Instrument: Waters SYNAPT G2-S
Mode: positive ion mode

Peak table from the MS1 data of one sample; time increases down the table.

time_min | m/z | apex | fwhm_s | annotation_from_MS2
0.56 | 129.015 | 1.9e4 | 12 |
0.56 | 144.992 | 4.9e3 | 12 |
0.62 | 100.076 | 5.9e3 | 25 |
0.70 | 114.067 | 2.3e5 | 20 |
0.70 | 144.102 | 2.2e5 | 13 |
0.70 | 160.097 | 2.0e4 | 20 |
0.70 | 118.086 | 1.2e4 | 25 |
0.70 | 332.095 | 4.4e3 | 24 |
0.70 | 129.066 | 3.6e3 | 25 |
0.70 | 125.071 | 2.8e3 | 29 |
0.76 | 111.008 | 2.7e4 | 25 |
0.76 | 212.103 | 9.3e3 | 24 |
0.76 | 132.066 | 3.2e3 | 12 |
0.85 | 229.154 | 4.9e5 | 33 |
0.85 | 166.072 | 5.4e4 | 17 |
0.85 | 153.066 | 3.4e4 | 22 | C7H9N2O2+
0.85 | 375.052 | 1.4e4 | 13 |
0.85 | 204.123 | 8.8e3 | 13 |
0.85 | 139.050 | 7.0e3 | 17 |
0.85 | 144.066 | 5.7e3 | 17 |
0.85 | 188.103 | 5.4e3 | 13 |
0.85 | 190.118 | 4.9e3 | 20 |
0.85 | 209.055 | 4.2e3 | 13 |
0.85 | 169.061 | 4.0e3 | 17 |
0.85 | 122.025 | 4.0e3 | 13 |
0.85 | 404.974 | 3.3e3 | 13 |
0.85 | 269.074 | 3.3e3 | 17 |
0.85 | 136.062 | 3.0e3 | 17 |
0.85 | 156.077 | 2.8e3 | 22 |
0.85 | 127.039 | 2.4e3 | 13 |
0.85 | 389.006 | 2.4e3 | 13 |
0.85 | 152.057 | 2.3e3 | 20 |
0.85 | 245.076 | 2.3e3 | 13 |
0.85 | 333.044 | 2.2e3 | 13 |
0.85 | 115.039 | 2.2e3 | 17 |
0.85 | 170.081 | 2.1e3 | 17 |
0.85 | 314.083 | 2.0e3 | 17 |
0.85 | 217.129 | 2.0e3 | 13 |
0.85 | 303.072 | 1.8e3 | 32 |
0.85 | 274.091 | 1.7e3 | 17 |
0.85 | 187.107 | 1.7e3 | 17 |
0.85 | 199.108 | 1.7e3 | 20 |
0.85 | 155.046 | 1.6e3 | 13 |
0.85 | 179.045 | 1.6e3 | 13 |
0.85 | 126.092 | 1.5e3 | 17 |
0.85 | 128.071 | 1.5e3 | 25 |
0.90 | 215.016 | 1.6e5 | 20 |
0.90 | 422.984 | 3.1e4 | 17 |
0.90 | 196.012 | 1.6e4 | 17 |
0.90 | 142.086 | 1.5e4 | 17 |
0.90 | 421.977 | 6.6e3 | 15 |
0.90 | 405.982 | 4.8e3 | 12 |
0.90 | 217.154 | 4.1e3 | 17 |
0.90 | 330.996 | 3.1e3 | 17 |
0.90 | 142.939 | 3.1e3 | 12 |
0.90 | 504.980 | 2.8e3 | 15 |
0.90 | 304.065 | 2.5e3 | 17 |
0.90 | 204.010 | 2.2e3 | 17 |
0.90 | 391.049 | 2.2e3 | 13 |
0.90 | 172.002 | 2.0e3 | 20 |
0.90 | 230.958 | 1.9e3 | 20 |
0.90 | 270.975 | 1.9e3 | 20 |
0.90 | 346.991 | 1.8e3 | 12 |
0.90 | 124.040 | 1.7e3 | 17 |
0.90 | 154.966 | 1.5e3 | 53 |
0.98 | 393.981 | 1.8e4 | 15 |
0.98 | 423.007 | 1.6e4 | 15 |
0.98 | 203.081 | 1.5e4 | 12 |
0.98 | 201.956 | 1.0e4 | 20 |
0.98 | 236.997 | 8.7e3 | 15 |
0.98 | 221.091 | 7.4e3 | 12 |
0.98 | 377.986 | 6.9e3 | 15 |
0.98 | 175.086 | 6.0e3 | 12 |
0.98 | 404.995 | 5.5e3 | 29 |
0.98 | 130.065 | 3.8e3 | 24 |
0.98 | 437.972 | 3.7e3 | 15 |
0.98 | 157.075 | 3.6e3 | 15 |
0.98 | 520.975 | 3.5e3 | 15 |
0.98 | 121.040 | 3.5e3 | 15 |
0.98 | 158.060 | 3.3e3 | 24 |
0.98 | 179.999 | 3.2e3 | 15 |
0.98 | 415.963 | 3.0e3 | 15 |
0.98 | 136.014 | 2.8e3 | 15 |
0.98 | 328.949 | 2.7e3 | 15 |
0.98 | 440.979 | 2.4e3 | 15 |
0.98 | 361.955 | 1.7e3 | 15 |
1.04 | 202.118 | 1.5e4 | 16 |
1.04 | 262.128 | 1.2e4 | 16 |
1.04 | 130.050 | 5.3e3 | 28 |
1.04 | 230.186 | 3.0e3 | 20 |
1.04 | 248.149 | 2.1e3 | 20 |
1.04 | 197.005 | 1.8e3 | 20 |
1.04 | 132.987 | 1.6e3 | 20 |
1.10 | 344.058 | 1.2e4 | 23 |
1.10 | 160.108 | 6.1e3 | 15 |
1.10 | 215.139 | 5.0e3 | 20 |
1.10 | 235.119 | 4.6e3 | 23 |
1.10 | 119.050 | 4.3e3 | 23 |
1.10 | 123.044 | 4.2e3 | 15 |
1.10 | 165.055 | 4.2e3 | 28 |
1.10 | 182.081 | 3.7e3 | 20 |
1.10 | 383.093 | 3.5e3 | 23 |
1.10 | 212.054 | 2.2e3 | 20 |
1.10 | 306.154 | 2.0e3 | 23 |
1.10 | 238.093 | 1.8e3 | 20 |
1.18 | 241.154 | 4.3e4 | 31 |
1.18 | 216.032 | 1.3e4 | 13 |
1.18 | 262.037 | 1.3e4 | 13 |
1.18 | 284.019 | 8.7e3 | 13 |
1.18 | 136.076 | 8.2e3 | 16 |
1.18 | 204.134 | 5.1e3 | 20 |
1.18 | 204.063 | 3.7e3 | 16 |
1.18 | 306.001 | 3.2e3 | 13 |
1.18 | 303.069 | 1.7e3 | 13 |
1.23 | 211.071 | 3.3e3 | 21 |
1.23 | 152.032 | 3.2e3 | 16 |
1.23 | 270.107 | 1.6e3 | 33 |
1.23 | 231.083 | 1.6e3 | 43 |
1.31 | 170.092 | 1.9e4 | 16 |
1.31 | 136.062 | 4.5e3 | 13 |
1.31 | 268.103 | 4.5e3 | 13 |
1.31 | 136.931 | 1.5e3 | 43 |
1.37 | 326.086 | 3.4e4 | 16 | C14H16NO8+
1.37 | 367.149 | 2.1e4 | 20 |
1.37 | 174.124 | 9.1e3 | 23 |
1.37 | 136.040 | 9.0e3 | 16 |
1.37 | 150.055 | 7.6e3 | 20 | C8H8NO2+
1.37 | 348.067 | 5.5e3 | 16 |
1.37 | 137.045 | 1.8e3 | 16 |
1.37 | 172.037 | 1.8e3 | 16 |
1.37 | 389.130 | 1.7e3 | 15 |
1.37 | 289.969 | 1.5e3 | 16 |
1.45 | 153.066 | 6.1e4 | 15 |
1.45 | 173.079 | 1.0e4 | 15 |
1.45 | 340.101 | 5.6e3 | 20 |
1.45 | 247.108 | 2.4e3 | 20 |
1.45 | 144.066 | 2.3e3 | 15 |
1.51 | 182.067 | 2.9e4 | 16 |
1.51 | 276.143 | 1.8e4 | 16 |
1.51 | 168.063 | 1.1e4 | 25 |
1.51 | 239.100 | 7.5e3 | 16 |
1.51 | 166.050 | 6.8e3 | 16 |
1.51 | 184.060 | 5.0e3 | 12 |
1.56 | 203.081 | 1.5e4 | 15 |
1.56 | 257.113 | 9.5e3 | 15 |
1.56 | 221.092 | 6.9e3 | 15 | C11H13N2O3+
1.56 | 147.048 | 4.4e3 | 15 |
1.56 | 130.065 | 4.2e3 | 15 |
1.56 | 157.076 | 4.2e3 | 20 |
1.56 | 145.050 | 3.3e3 | 15 |
1.56 | 158.060 | 2.9e3 | 23 |
1.56 | 251.136 | 2.5e3 | 15 |
1.56 | 279.093 | 2.4e3 | 61 |
1.56 | 119.017 | 1.8e3 | 12 |
1.56 | 186.056 | 1.6e3 | 28 |
1.64 | 167.056 | 1.0e5 | 16 |
1.64 | 260.149 | 2.4e4 | 12 |
1.64 | 183.051 | 1.7e4 | 12 |
1.64 | 124.051 | 1.2e4 | 16 |
1.64 | 169.061 | 3.3e3 | 16 |
1.64 | 122.026 | 3.0e3 | 45 |
1.64 | 125.071 | 1.7e3 | 23 |
1.70 | 262.164 | 2.3e4 | 16 |
1.70 | 148.039 | 1.8e4 | 13 |
1.70 | 153.041 | 1.1e4 | 16 |
1.70 | 181.049 | 5.2e3 | 17 |
1.70 | 152.032 | 2.6e3 | 28 |
1.70 | 149.024 | 2.3e3 | 13 |
1.70 | 226.068 | 1.7e3 | 28 |
1.78 | 367.149 | 8.4e4 | 17 | C17H23N2O7+
1.78 | 151.061 | 6.5e4 | 17 |
1.78 | 166.072 | 4.0e4 | 17 |
1.78 | 150.055 | 1.7e4 | 20 |
1.78 | 297.108 | 1.0e4 | 17 |
1.78 | 247.107 | 8.6e3 | 21 |
1.78 | 199.107 | 4.2e3 | 12 |
1.78 | 273.975 | 4.0e3 | 24 |
1.78 | 349.139 | 3.7e3 | 28 |
1.78 | 229.096 | 2.9e3 | 28 |
1.78 | 169.134 | 2.0e3 | 20 |
1.78 | 152.057 | 1.7e3 | 25 |
1.84 | 180.088 | 1.6e5 | 17 | C7H10N5O+
1.84 | 120.081 | 1.6e5 | 25 | C8H10N+
1.84 | 290.159 | 1.6e5 | 17 |
1.84 | 154.050 | 2.4e4 | 24 |
1.84 | 137.046 | 1.9e4 | 13 |
1.84 | 166.086 | 1.9e4 | 17 |
1.84 | 253.115 | 1.1e4 | 17 |
1.84 | 227.103 | 1.0e4 | 20 |
1.84 | 221.091 | 1.0e4 | 33 | C11H13N2O3+
1.84 | 182.079 | 1.0e4 | 20 |
1.84 | 217.104 | 4.5e3 | 20 |
1.84 | 267.078 | 2.6e3 | 37 |
1.84 | 201.074 | 1.6e3 | 28 |
1.84 | 100.076 | 1.6e3 | 13 |
1.92 | 207.110 | 1.7e5 | 20 |
1.92 | 121.029 | 7.8e4 | 15 |
1.92 | 302.159 | 4.8e4 | 12 |
1.92 | 126.092 | 2.3e4 | 15 |
1.92 | 162.055 | 1.5e4 | 15 |
1.92 | 223.096 | 1.1e4 | 12 |
1.92 | 231.083 | 9.4e3 | 12 |
1.92 | 255.083 | 6.3e3 | 24 |
1.92 | 213.122 | 6.2e3 | 20 |
1.92 | 107.049 | 6.1e3 | 15 |
1.92 | 116.071 | 5.0e3 | 25 |
1.92 | 139.039 | 4.4e3 | 29 |
1.92 | 194.117 | 4.1e3 | 24 |
1.92 | 209.127 | 3.9e3 | 15 |
1.92 | 135.044 | 3.7e3 | 24 |
1.92 | 111.044 | 2.4e3 | 32 |
1.92 | 256.079 | 2.4e3 | 12 |
1.92 | 226.118 | 1.6e3 | 17 |
1.92 | 283.075 | 1.6e3 | 29 |
1.98 | 275.109 | 6.3e5 | 25 |
1.98 | 132.045 | 7.0e4 | 20 |
1.98 | 181.072 | 4.2e4 | 34 |
1.98 | 130.050 | 3.4e4 | 17 |
1.98 | 201.123 | 3.0e4 | 25 |
1.98 | 281.112 | 2.1e4 | 17 |
1.98 | 302.195 | 1.5e4 | 17 |
1.98 | 367.062 | 1.1e4 | 20 |
1.98 | 195.111 | 9.5e3 | 32 |
1.98 | 265.117 | 7.5e3 | 12 |
1.98 | 381.078 | 7.1e3 | 25 |
1.98 | 180.065 | 6.3e3 | 17 |
1.98 | 263.102 | 5.4e3 | 17 |
1.98 | 199.021 | 5.4e3 | 49 |
1.98 | 229.118 | 5.3e3 | 25 |
1.98 | 269.111 | 4.8e3 | 20 |
1.98 | 134.060 | 3.7e3 | 24 |
1.98 | 136.040 | 3.5e3 | 24 |
1.98 | 267.132 | 2.8e3 | 29 |
1.98 | 156.077 | 2.7e3 | 24 |
1.98 | 238.106 | 2.5e3 | 25 |
1.98 | 378.078 | 2.4e3 | 24 |
1.98 | 154.086 | 1.8e3 | 24 |
1.98 | 236.091 | 1.7e3 | 20 |
1.98 | 274.092 | 1.6e3 | 20 |
2.04 | 316.175 | 1.3e5 | 12 |
2.04 | 215.089 | 1.3e5 | 16 |
2.04 | 213.073 | 7.4e4 | 16 |
2.04 | 188.071 | 5.7e4 | 20 | C11H10NO2+
2.04 | 146.060 | 2.6e4 | 20 |
2.04 | 120.045 | 1.9e4 | 16 |
2.04 | 309.141 | 1.9e4 | 20 |
2.04 | 151.039 | 1.7e4 | 12 |
2.04 | 118.065 | 9.5e3 | 16 |
2.04 | 137.060 | 7.9e3 | 16 |
2.04 | 245.099 | 6.4e3 | 12 |
2.04 | 399.124 | 5.9e3 | 29 |
2.04 | 344.206 | 5.6e3 | 16 |
2.04 | 229.067 | 5.1e3 | 16 |
2.04 | 196.095 | 4.7e3 | 54 |
2.04 | 205.097 | 4.4e3 | 24 |
2.04 | 212.090 | 4.2e3 | 25 |
2.04 | 143.072 | 4.1e3 | 37 |
2.04 | 170.060 | 3.5e3 | 37 |
2.04 | 286.139 | 3.2e3 | 16 |
2.04 | 269.149 | 3.0e3 | 32 |
2.04 | 183.113 | 2.9e3 | 17 |
2.04 | 325.124 | 2.8e3 | 12 |
2.04 | 211.108 | 2.7e3 | 32 |
2.04 | 167.069 | 2.1e3 | 29 |
2.04 | 443.187 | 1.7e3 | 32 |
2.04 | 115.055 | 1.7e3 | 44 |
2.12 | 333.115 | 1.7e5 | 25 |
2.12 | 153.055 | 1.6e4 | 17 |
2.12 | 346.221 | 8.8e3 | 17 |
2.12 | 195.064 | 7.9e3 | 17 |
2.12 | 193.046 | 7.1e3 | 34 |
2.12 | 125.060 | 7.0e3 | 17 |
2.12 | 425.141 | 4.1e3 | 17 |
2.12 | 427.156 | 3.1e3 | 20 |
2.12 | 190.050 | 2.8e3 | 20 |
2.12 | 165.054 | 2.6e3 | 25 |
2.12 | 211.057 | 2.4e3 | 20 |
2.12 | 347.130 | 2.4e3 | 29 |
2.12 | 318.098 | 2.3e3 | 17 |
2.12 | 145.102 | 1.5e3 | 33 |
2.18 | 363.161 | 3.5e5 | 20 |
2.18 | 377.141 | 4.7e4 | 17 |
2.18 | 162.055 | 3.1e4 | 22 |
2.18 | 360.200 | 7.9e3 | 17 |
2.18 | 385.145 | 6.8e3 | 20 |
2.18 | 290.194 | 5.3e3 | 29 |
2.18 | 192.065 | 3.8e3 | 20 |
2.18 | 271.096 | 2.2e3 | 29 |
2.18 | 109.065 | 2.0e3 | 34 |
2.18 | 381.115 | 1.8e3 | 40 |
2.18 | 181.085 | 1.8e3 | 36 |
2.18 | 103.039 | 1.6e3 | 29 |
2.18 | 167.107 | 1.5e3 | 24 |
2.26 | 237.073 | 7.7e4 | 17 |
2.26 | 231.062 | 3.2e4 | 20 |
2.26 | 330.190 | 2.7e4 | 17 |
2.26 | 395.093 | 2.1e4 | 24 |
2.26 | 317.119 | 2.1e4 | 20 |
2.26 | 149.060 | 1.9e4 | 20 |
2.26 | 225.072 | 8.0e3 | 13 |
2.26 | 131.050 | 7.9e3 | 24 |
2.26 | 303.103 | 7.0e3 | 17 |
2.26 | 443.104 | 5.8e3 | 13 |
2.26 | 191.070 | 5.4e3 | 29 |
2.26 | 209.080 | 5.3e3 | 20 |
2.26 | 429.170 | 4.8e3 | 20 |
2.26 | 147.044 | 4.7e3 | 25 |
2.26 | 179.070 | 4.5e3 | 29 |
2.26 | 103.054 | 3.6e3 | 20 |
2.26 | 348.236 | 3.5e3 | 20 |
2.26 | 387.161 | 3.2e3 | 32 |
2.26 | 163.075 | 3.2e3 | 29 |
2.26 | 133.102 | 2.5e3 | 37 |
2.26 | 259.099 | 2.1e3 | 29 |
2.26 | 117.070 | 1.7e3 | 25 |
2.32 | 287.099 | 1.3e6 | 12 |
2.32 | 130.050 | 8.5e5 | 12 |
2.32 | 136.076 | 1.1e5 | 20 |
2.32 | 129.066 | 1.1e5 | 12 |
2.32 | 247.107 | 8.6e4 | 29 |
2.32 | 243.133 | 8.3e4 | 12 |
2.32 | 147.077 | 6.2e4 | 12 |
2.32 | 101.071 | 1.2e4 | 29 |
2.32 | 401.139 | 4.5e3 | 45 |
2.32 | 304.077 | 4.0e3 | 24 |
2.32 | 300.180 | 3.0e3 | 32 |
2.32 | 207.064 | 2.7e3 | 24 |
2.32 | 245.077 | 2.3e3 | 32 |
2.40 | 265.116 | 1.2e6 | 12 | C13H16N2O4 [M+H]+
2.40 | 118.065 | 1.2e5 | 15 |
2.40 | 226.107 | 2.7e4 | 20 |
2.40 | 267.121 | 1.6e4 | 15 |
2.40 | 130.066 | 1.4e4 | 25 |
2.40 | 425.176 | 1.2e4 | 15 |
2.40 | 431.114 | 1.2e4 | 12 |
2.40 | 123.044 | 1.2e4 | 15 |
2.40 | 152.071 | 7.1e3 | 20 |
2.40 | 361.146 | 6.0e3 | 29 |
2.40 | 164.071 | 5.4e3 | 29 |
2.40 | 309.082 | 4.7e3 | 20 |
2.40 | 152.033 | 4.0e3 | 12 |
2.40 | 197.128 | 3.9e3 | 12 |
2.40 | 427.151 | 2.8e3 | 20 |
2.40 | 385.108 | 2.3e3 | 20 |
2.40 | 309.132 | 2.1e3 | 29 |
2.40 | 311.146 | 2.0e3 | 25 |
2.40 | 429.208 | 1.9e3 | 32 |
2.40 | 350.085 | 1.7e3 | 29 |
2.40 | 113.987 | 1.6e3 | 37 |
2.40 | 145.029 | 1.6e3 | 37 |
2.46 | 342.190 | 1.6e4 | 20 |
2.46 | 225.110 | 1.3e4 | 25 |
2.46 | 285.130 | 1.3e4 | 33 |
2.46 | 229.104 | 9.7e3 | 17 |
2.46 | 177.054 | 6.7e3 | 17 |
2.46 | 391.099 | 6.0e3 | 20 |
2.46 | 326.196 | 4.2e3 | 29 |
2.46 | 165.091 | 3.1e3 | 25 |
2.46 | 359.130 | 2.8e3 | 41 |
2.46 | 283.151 | 2.6e3 | 29 |
2.46 | 221.077 | 2.3e3 | 29 |
2.46 | 137.096 | 2.2e3 | 25 |
2.46 | 179.106 | 1.9e3 | 29 |
2.46 | 119.086 | 1.9e3 | 85 |
2.46 | 371.130 | 1.6e3 | 49 |
2.46 | 263.089 | 1.6e3 | 28 |
2.46 | 149.096 | 1.6e3 | 45 |
2.52 | 283.114 | 3.7e4 | 33 |
2.52 | 316.211 | 5.7e3 | 15 |
2.52 | 162.112 | 2.7e3 | 37 |
2.52 | 301.076 | 1.6e3 | 37 |
2.52 | 189.091 | 1.6e3 | 32 |
2.59 | 302.195 | 1.8e4 | 17 |
2.59 | 146.060 | 1.8e4 | 12 |
2.59 | 239.089 | 1.1e4 | 20 |
2.59 | 367.136 | 1.9e3 | 21 |
2.59 | 235.132 | 1.5e3 | 17 |
2.65 | 135.044 | 6.4e4 | 17 |
2.65 | 195.064 | 7.8e3 | 13 |
2.65 | 369.151 | 6.5e3 | 12 |
2.65 | 107.050 | 5.3e3 | 32 |
2.65 | 397.109 | 4.8e3 | 17 |
2.65 | 260.185 | 4.5e3 | 24 |
2.65 | 269.136 | 3.6e3 | 28 |
2.65 | 153.055 | 2.7e3 | 21 |
2.65 | 138.092 | 2.0e3 | 32 |
2.65 | 251.125 | 1.6e3 | 53 |
2.73 | 328.211 | 2.3e4 | 21 |
2.73 | 294.169 | 1.3e4 | 21 |
2.73 | 241.104 | 1.3e4 | 25 |
2.73 | 147.080 | 2.2e3 | 21 |
2.73 | 195.100 | 1.8e3 | 28 |
2.73 | 290.141 | 1.6e3 | 28 |
2.79 | 237.073 | 8.1e4 | 20 |
2.79 | 232.985 | 5.3e4 | 12 |
2.79 | 374.084 | 2.8e4 | 17 |
2.79 | 130.065 | 2.4e4 | 17 |
2.79 | 137.060 | 1.5e4 | 17 |
2.79 | 267.994 | 9.3e3 | 12 |
2.79 | 383.130 | 9.1e3 | 28 |
